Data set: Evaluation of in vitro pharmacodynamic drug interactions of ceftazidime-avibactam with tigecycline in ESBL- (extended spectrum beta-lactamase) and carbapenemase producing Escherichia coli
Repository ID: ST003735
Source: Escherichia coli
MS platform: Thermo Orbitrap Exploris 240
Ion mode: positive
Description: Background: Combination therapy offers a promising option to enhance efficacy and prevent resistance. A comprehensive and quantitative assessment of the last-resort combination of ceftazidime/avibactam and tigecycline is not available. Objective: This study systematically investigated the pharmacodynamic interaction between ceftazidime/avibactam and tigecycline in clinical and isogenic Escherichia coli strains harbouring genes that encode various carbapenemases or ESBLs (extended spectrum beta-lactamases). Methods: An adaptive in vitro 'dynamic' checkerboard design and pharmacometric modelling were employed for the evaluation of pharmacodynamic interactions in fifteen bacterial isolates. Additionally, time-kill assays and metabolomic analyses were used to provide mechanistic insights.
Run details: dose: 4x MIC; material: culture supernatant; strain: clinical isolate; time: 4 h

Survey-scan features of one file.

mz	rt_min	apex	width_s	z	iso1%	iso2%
411.237	7.69	1.1e6	5	-	-	-
521.248	7.69	7.6e5	4	-	-	-
593.341	7.69	6.5e5	3	-	-	-
650.290	7.69	6.2e5	10	1	22	-
376.127	7.69	6.1e5	6	-	-	-
397.221	7.69	5.3e5	4	-	-	-
233.149	7.70	5.1e6	7	1	11	-
289.062	7.70	4.4e6	4	1	9	-
420.153	7.70	3.1e6	6	1	24	6
592.248	7.70	8.6e5	5	1	34	-
371.229	7.70	6.2e5	6	1	22	-
216.207	7.70	5.5e5	5	-	-	-
366.213	7.72	6.6e6	11	1	17	2
571.265	7.72	2.5e6	6	1	25	-
454.302	7.72	2.4e6	12	1	24	-
500.355	7.72	1.2e6	7	1	25	-
427.255	7.72	1.2e6	6	1	24	-
471.256	7.72	1.0e6	7	-	-	-
233.095	7.72	7.9e5	5	-	-	-
190.053	7.72	7.8e5	5	-	-	-
273.088	7.72	5.9e5	5	-	-	-
328.127	7.73	2.1e6	7	1	17	13
447.245	7.73	1.8e6	6	1	21	-
555.386	7.73	1.4e6	11	-	-	-
74.060	7.73	6.3e5	6	-	-	-
173.128	7.75	3.1e6	7	1	8	-
373.208	7.75	8.8e5	7	1	16	-
589.366	7.75	6.9e5	7	1	28	-
740.393	7.75	6.4e5	11	1	35	-
225.098	7.76	5.9e6	6	1	12	1
290.171	7.76	5.3e6	5	1	14	-
220.137	7.76	3.9e6	8	1	4	-
201.123	7.76	2.4e6	7	-	-	-
554.293	7.78	1.5e6	11	1	24	-
143.081	7.78	1.3e6	11	1	9	-
215.127	7.78	1.2e6	5	-	-	-
300.203	7.78	1.1e6	7	1	17	-
277.085	7.78	1.1e6	6	1	12	-
173.092	7.78	9.9e5	6	1	10	21
272.197	7.80	2.9e6	9	1	12	-
199.108	7.80	1.5e6	6	1	9	-
452.190	7.81	1.1e6	8	1	22	-
259.153	7.81	9.5e5	5	-	-	-
246.145	7.83	2.3e6	6	1	9	-
721.387	7.83	7.4e5	15	-	-	-
157.097	7.83	7.1e5	6	-	-	-
129.102	7.83	7.0e5	7	-	-	-
570.324	7.84	4.8e6	7	1	28	-
359.265	7.84	3.6e6	11	1	16	-
341.182	7.84	3.1e6	5	1	19	-
303.202	7.84	1.3e6	14	-	-	-
424.208	7.84	9.0e5	6	1	17	-
230.150	7.86	4.3e6	6	1	11	-
117.074	7.86	4.0e6	7	1	3	-
227.655	7.86	9.6e5	21	-	-	-
116.073	7.86	5.8e5	14	-	-	-
271.153	7.86	5.6e5	6	-	-	-
222.076	7.87	1.2e6	6	-	-	-
302.171	7.87	1.1e6	6	1	14	-
572.329	7.89	7.7e5	7	1	25	-
412.183	7.89	7.3e5	6	-	-	-
483.292	7.90	6.5e6	8	1	21	3
719.418	7.90	1.5e6	6	1	28	-
778.408	7.90	9.2e5	12	1	49	-
398.169	7.90	7.7e5	7	1	24	-
461.260	7.90	6.7e5	6	1	27	-
148.097	7.90	6.7e5	7	-	-	-
546.313	7.92	1.2e6	4	1	35	-
213.160	7.92	9.8e5	6	1	15	-
305.134	7.92	9.7e5	7	-	-	-
405.213	7.94	4.4e6	13	1	23	-
190.127	7.94	1.4e6	7	-	-	-
143.118	7.94	5.4e5	7	-	-	-
879.456	7.95	1.5e6	10	-	-	-
674.350	7.95	7.3e5	11	1	38	-
364.198	7.95	6.4e5	12	1	22	-
598.330	7.97	1.3e6	9	1	26	9
320.181	7.97	1.1e6	8	1	13	-
378.169	7.97	6.5e5	6	-	-	-
206.102	7.97	6.0e5	6	-	-	-
357.213	7.98	3.0e6	10	1	20	-
120.081	7.98	2.2e6	5	-	-	-
495.256	7.98	5.4e5	19	1	20	-
290.171	8.00	3.9e6	5	1	13	-
175.108	8.00	3.4e6	6	1	8	-
277.118	8.00	3.0e6	6	1	18	-
535.251	8.00	2.1e6	6	1	29	6
880.459	8.00	9.4e5	9	1	27	-
447.245	8.00	8.7e5	4	-	-	-
129.102	8.00	7.0e5	6	-	-	-
160.097	8.00	6.2e5	21	-	-	-
280.141	8.00	5.9e5	6	-	-	-
217.082	8.01	5.6e6	4	-	-	-
104.070	8.01	5.5e6	5	-	-	-
192.086	8.01	1.7e6	14	-	-	-
188.105	8.01	1.4e6	11	-	-	-
346.197	8.01	8.0e5	5	-	-	-
344.145	8.01	6.8e5	8	-	-	-
385.219	8.01	6.3e5	15	-	-	-
228.032	8.01	5.6e5	3	-	-	-
430.172	8.01	5.3e5	7	1	24	-
338.050	8.04	9.2e5	11	-	-	-
340.047	8.04	8.1e5	11	-	-	-
285.047	8.04	7.3e5	11	-	-	-
177.043	8.04	5.7e5	9	-	-	-
86.096	8.06	4.3e6	6	-	-	-
267.101	8.06	5.4e5	12	-	-	-
74.060	8.07	9.5e5	19	-	-	-
713.066	8.07	8.5e5	10	1	14	91
711.069	8.07	7.4e5	11	1	14	-
283.050	8.07	5.8e5	10	-	-	-
305.134	8.12	4.3e6	6	1	14	-
277.085	8.12	3.4e6	7	1	11	5
186.124	8.12	2.9e6	4	-	-	-
175.108	8.12	1.3e6	6	-	-	-
424.208	8.12	6.8e5	6	1	23	-
182.048	8.12	5.4e5	6	-	-	-
295.165	8.12	5.3e5	11	-	-	-
263.139	8.14	3.5e6	12	1	15	-
130.050	8.14	2.5e6	11	-	-	-
187.112	8.14	8.6e5	8	-	-	-
229.118	8.14	7.8e5	8	1	12	12
463.185	8.14	6.0e5	6	1	23	-
281.149	8.14	5.6e5	11	1	19	-
189.123	8.15	6.2e6	6	-	-	-
72.081	8.15	4.2e6	4	-	-	-
86.096	8.15	4.1e6	6	-	-	-
185.092	8.15	1.1e6	6	-	-	-
359.265	8.15	1.1e6	6	1	17	-
247.111	8.15	6.6e5	12	1	17	-
344.181	8.17	6.0e6	7	1	18	2
258.108	8.17	9.3e5	5	1	20	-
447.245	8.17	7.4e5	6	1	23	-
187.103	8.17	5.9e5	4	-	-	-
305.113	8.17	5.9e5	6	1	16	-
230.150	8.18	3.2e6	7	1	11	-
257.149	8.18	1.5e6	12	-	-	-
401.287	8.18	1.4e6	6	1	18	-
169.097	8.18	1.3e6	6	-	-	-
253.118	8.18	1.2e6	6	-	-	-
267.109	8.18	9.9e5	5	1	12	-
148.060	8.18	9.7e5	8	-	-	-
336.159	8.18	9.1e5	5	1	15	-
531.277	8.18	9.1e5	6	1	21	-
199.108	8.18	7.9e5	7	1	13	-
292.129	8.18	7.7e5	8	1	14	-
454.302	8.18	6.9e5	7	-	-	-
174.087	8.18	6.9e5	5	-	-	-
262.148	8.18	6.7e5	5	-	-	-
322.139	8.18	6.5e5	5	-	-	-
102.055	8.18	5.8e5	6	-	-	-
435.271	8.18	5.5e5	6	1	29	-
72.081	8.20	4.5e6	3	-	-	-
410.203	8.20	9.0e5	4	-	-	-
291.097	8.20	8.7e5	4	-	-	-
387.271	8.20	6.2e5	4	-	-	-
225.123	8.20	5.4e5	12	-	-	-
174.014	8.23	4.8e6	5	1	5	-
162.998	8.23	3.5e6	4	-	-	-
184.980	8.23	2.2e6	4	-	-	-
299.960	8.23	1.0e6	3	-	-	-
614.818	8.24	2.4e6	8	-	-	-
309.988	8.24	1.9e6	6	-	-	-
252.967	8.24	1.9e6	4	-	-	-
70.065	8.24	1.6e6	5	-	-	-
284.910	8.24	1.1e6	10	-	-	-
242.001	8.24	6.7e5	6	-	-	-
624.846	8.26	6.2e6	7	1	9	29
692.834	8.26	4.6e6	7	1	11	31
294.939	8.26	4.0e6	7	1	5	-
770.850	8.26	3.4e6	7	-	-	-
760.821	8.26	2.9e6	7	1	14	33
828.808	8.26	2.1e6	7	1	25	31
682.805	8.26	2.0e6	7	1	13	61
750.792	8.26	1.7e6	7	1	12	71
64.016	8.26	1.5e6	15	-	-	-
818.780	8.26	1.1e6	7	-	-	-
820.776	8.26	7.8e5	7	-	-	-
298.025	8.26	6.4e5	7	-	-	-
210.050	8.26	6.0e5	9	-	-	-
702.863	8.27	5.3e6	7	1	12	5
160.034	8.27	3.9e6	9	1	6	-
354.894	8.27	2.3e6	9	-	-	-
838.837	8.27	2.1e6	7	1	12	6
312.040	8.27	6.7e5	7	-	-	-
896.796	8.27	6.7e5	7	1	30	24
886.767	8.27	5.5e5	7	1	35	69
176.066	8.29	2.0e6	9	1	7	-
162.050	8.29	1.5e6	9	1	7	-
194.022	8.29	5.6e5	9	-	-	-
490.869	8.31	2.8e6	7	-	-	-
616.815	8.31	1.6e6	8	1	11	-
296.009	8.31	1.4e6	7	-	-	-
410.856	8.34	4.6e6	11	1	5	61
478.843	8.34	3.3e6	10	1	6	-
604.789	8.34	1.3e6	9	-	-	-
297.189	8.34	1.1e6	4	-	-	-
395.078	8.34	1.1e6	6	1	12	-
606.786	8.34	1.0e6	9	1	7	37
674.773	8.34	9.8e5	9	1	10	-
